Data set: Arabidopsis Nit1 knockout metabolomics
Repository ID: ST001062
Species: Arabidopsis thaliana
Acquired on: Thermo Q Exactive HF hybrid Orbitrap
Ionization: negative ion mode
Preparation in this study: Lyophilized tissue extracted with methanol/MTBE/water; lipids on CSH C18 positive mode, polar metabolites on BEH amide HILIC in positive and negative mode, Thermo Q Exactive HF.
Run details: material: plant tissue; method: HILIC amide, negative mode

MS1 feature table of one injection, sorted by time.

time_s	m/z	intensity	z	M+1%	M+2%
427	133.0495	2.0e6	1	5	-
427	99.0076	7.3e5	-	-	-
427	330.1197	7.0e5	1	15	3
427	111.0076	2.8e5	-	-	-
427	280.9085	2.2e5	-	-	-
427	193.0348	2.1e5	-	-	-
428	146.9650	1.0e6	-	-	-
429	162.9390	1.3e6	-	-	-
429	189.0399	6.3e5	1	7	-
429	341.1091	3.6e5	1	14	-
429	358.0995	2.3e5	-	-	-
429	238.9711	2.9e5	-	-	-
430	138.0186	1.1e6	1	7	-
430	324.0727	3.6e5	-	-	-
430	340.1263	2.8e5	1	11	-
430	222.9970	2.5e5	1	6	-
430	208.0611	2.3e5	-	-	-
430	94.0286	2.3e5	-	-	-
431	321.0651	2.1e6	1	13	4
431	269.0881	5.6e5	1	12	3
433	145.9487	5.3e5	-	-	-
433	133.0495	2.7e6	-	-	-
433	283.0784	1.3e6	1	9	3
433	99.0075	5.6e5	-	-	-
433	208.9854	4.4e5	1	8	34
433	75.0074	4.0e5	-	-	-
433	218.0304	3.8e5	-	-	-
433	71.0125	3.4e5	-	-	-
433	329.0880	2.8e5	1	16	-
433	256.0594	2.5e5	-	-	-
433	100.0028	2.1e5	-	-	-
433	115.9196	2.0e5	-	-	-
434	464.0727	8.8e5	1	17	14
434	100.9324	7.8e5	-	-	-
435	75.0075	3.8e5	-	-	-
436	71.0125	4.3e5	-	-	-
437	155.0089	1.8e6	1	5	-
437	63.9611	2.2e5	-	-	-
437	259.0494	2.5e6	1	7	5
437	78.9846	1.3e6	-	-	-
437	209.0087	1.3e6	1	10	-
437	111.0188	1.1e6	1	6	-
437	148.0427	7.8e5	-	-	-
437	253.0024	5.3e5	-	-	-
437	271.0132	4.2e5	-	-	-
437	146.9719	2.1e5	-	-	-
438	148.0428	9.1e5	-	-	-
438	328.1074	7.3e5	1	14	4
438	71.0125	5.6e5	-	-	-
438	239.0196	2.2e5	-	-	-
438	160.0606	1.8e6	1	7	-
438	340.1251	3.0e5	-	-	-
439	133.0495	2.5e6	-	-	-
439	100.9324	8.9e5	-	-	-
439	113.0232	7.8e5	-	-	-
439	145.9487	3.6e5	-	-	-
439	255.0722	3.5e5	1	11	-
439	75.0074	3.4e5	-	-	-
440	143.0339	5.0e5	-	-	-
440	299.0845	4.2e5	-	-	-
440	236.0886	3.0e5	-	-	-
441	87.0075	4.0e5	-	-	-
441	85.0282	2.5e5	-	-	-
441	385.1143	7.1e5	1	16	-
441	149.0445	3.2e5	1	4	-
442	71.0125	1.2e6	-	-	-
442	101.0232	9.0e5	-	-	-
442	119.0338	8.8e5	-	-	-
442	119.9458	2.6e5	-	-	-
442	157.0609	2.9e5	1	6	-
444	113.0232	1.5e6	-	-	-
444	233.0302	3.7e5	1	8	-
445	71.0125	1.7e6	-	-	-
445	225.0613	1.7e6	-	-	-
445	161.0446	1.5e6	1	7	-
445	129.0182	8.1e5	-	-	-
445	131.0339	5.4e5	-	-	-
445	149.0445	4.0e5	-	-	-
445	85.0282	3.7e5	1	4	-
445	144.9224	3.2e5	-	-	-
445	115.9195	2.4e5	-	-	-
445	100.9324	1.0e6	-	-	-
445	223.0245	3.1e5	1	13	-
445	119.9458	2.7e5	-	-	-
446	133.0495	3.2e6	-	-	-
446	145.0132	2.7e5	-	-	-
446	113.0232	1.4e6	1	8	-
446	158.0450	3.7e5	-	-	-
447	71.0125	1.4e6	1	4	-
447	119.0338	1.1e6	1	5	-
447	143.0339	1.0e6	-	-	-
447	87.0075	4.4e5	-	-	-
447	102.9556	2.6e5	-	-	-
447	172.0608	2.6e5	-	-	-
447	111.0076	2.5e5	-	-	-
447	258.9953	2.1e5	-	-	-
447	315.0724	1.6e6	1	15	2
447	129.9747	1.3e6	-	-	-
450	313.1143	8.6e5	1	12	-
450	330.1044	3.6e5	1	14	-
450	373.1178	2.1e5	1	14	-
450	133.0495	2.1e6	-	-	-
450	299.0774	9.3e5	1	14	1
450	358.0995	4.9e5	-	-	-
450	236.0047	1.9e6	1	7	2
450	193.0534	6.8e5	1	8	-
450	249.0616	3.2e5	-	-	-
450	325.0778	2.4e5	1	6	-
451	226.9961	2.8e6	1	7	33
451	100.9324	1.3e6	-	-	-
451	175.0604	6.2e5	1	7	-
451	518.0446	5.9e5	1	21	11
451	362.0733	5.1e5	1	18	-
451	207.0294	4.0e5	1	10	46
451	534.0188	3.4e5	-	-	-
451	218.0302	2.8e5	-	-	-
451	535.0363	2.6e5	1	15	-
451	116.9274	2.6e5	-	-	-
451	223.0244	5.3e5	1	10	-
451	133.0131	3.9e5	-	-	-
451	231.9315	3.3e5	-	-	-
451	197.0087	3.0e5	-	-	-
452	363.1161	4.9e5	1	13	-
452	359.0987	2.7e5	-	-	-
453	272.0626	1.6e6	1	8	2
453	245.0434	2.9e5	-	-	-
453	142.9976	2.3e6	-	-	-
453	260.0026	5.9e5	-	-	-
454	133.0131	1.7e6	-	-	-
454	71.0125	1.3e6	-	-	-
454	122.0236	1.3e6	-	-	-
454	113.0232	1.0e6	-	-	-
454	237.0250	2.0e5	-	-	-
454	338.1095	2.0e5	-	-	-
455	174.0163	7.7e5	-	-	-
455	219.0143	1.0e6	1	7	-
455	309.1127	6.7e5	1	17	-
455	203.0192	6.2e5	-	-	-
455	129.9747	3.7e5	-	-	-
456	119.0338	3.6e6	1	4	-
456	343.1247	2.7e6	1	10	-
456	181.0710	2.4e6	1	6	-
456	161.0446	1.9e6	1	6	-
456	297.1192	1.8e6	1	13	-
456	129.0182	1.6e6	-	-	-
456	209.0663	1.6e6	1	10	-
456	143.0340	1.4e6	1	8	-
456	248.9604	1.4e6	-	-	-
456	243.0122	1.1e6	1	9	-
456	316.9479	7.8e5	-	-	-
456	131.0339	7.2e5	-	-	-
456	180.9723	6.8e5	-	-	-
456	572.0167	6.2e5	1	15	13
456	423.0291	6.1e5	-	-	-
456	384.0794	5.6e5	-	-	-
456	490.0133	5.5e5	-	-	-
456	272.9607	5.1e5	-	-	-
456	196.0222	5.0e5	-	-	-
456	424.0209	4.5e5	-	-	-
456	250.9784	4.5e5	-	-	-
456	384.9356	3.9e5	-	-	-
456	109.0101	3.6e5	-	-	-
456	340.9481	3.4e5	-	-	-
456	296.1352	3.2e5	-	-	-
456	391.1225	3.1e5	-	-	-
456	332.9818	2.8e5	-	-	-
456	231.0485	2.7e5	-	-	-
456	95.0126	2.7e5	-	-	-
456	227.0769	2.6e5	-	-	-
456	452.9232	2.6e5	-	-	-
456	190.0351	2.6e5	-	-	-
456	177.0397	2.5e5	-	-	-
456	238.0696	2.1e5	-	-	-
456	311.0000	2.1e5	-	-	-
456	83.0126	2.1e5	-	-	-
456	214.0329	2.1e5	-	-	-
456	99.0075	1.3e6	1	4	-
456	207.0505	6.1e5	-	-	-
457	308.0990	9.6e5	1	13	-
457	223.0280	5.8e5	-	-	-
457	116.0705	5.0e5	-	-	-
457	326.1093	3.2e5	-	-	-
457	294.1197	2.1e5	-	-	-
457	313.1304	2.1e5	-	-	-
457	174.3881	2.4e5	-	-	-
457	285.0827	2.4e5	-	-	-
458	146.0448	7.0e5	-	-	-
458	193.0348	5.1e5	-	-	-
458	307.0308	3.2e5	-	-	-
458	373.0778	3.1e5	-	-	-
458	177.8863	3.0e5	-	-	-
458	130.0862	2.7e5	-	-	-
458	175.6633	2.4e5	-	-	-
458	160.0607	2.3e5	-	-	-
458	351.0571	3.3e6	-	-	-
458	116.0058	2.9e6	-	-	-
458	182.9904	2.9e6	1	8	-
458	325.0567	2.5e6	1	11	-
458	111.0076	2.3e6	1	3	-
458	188.0558	2.1e6	-	-	-
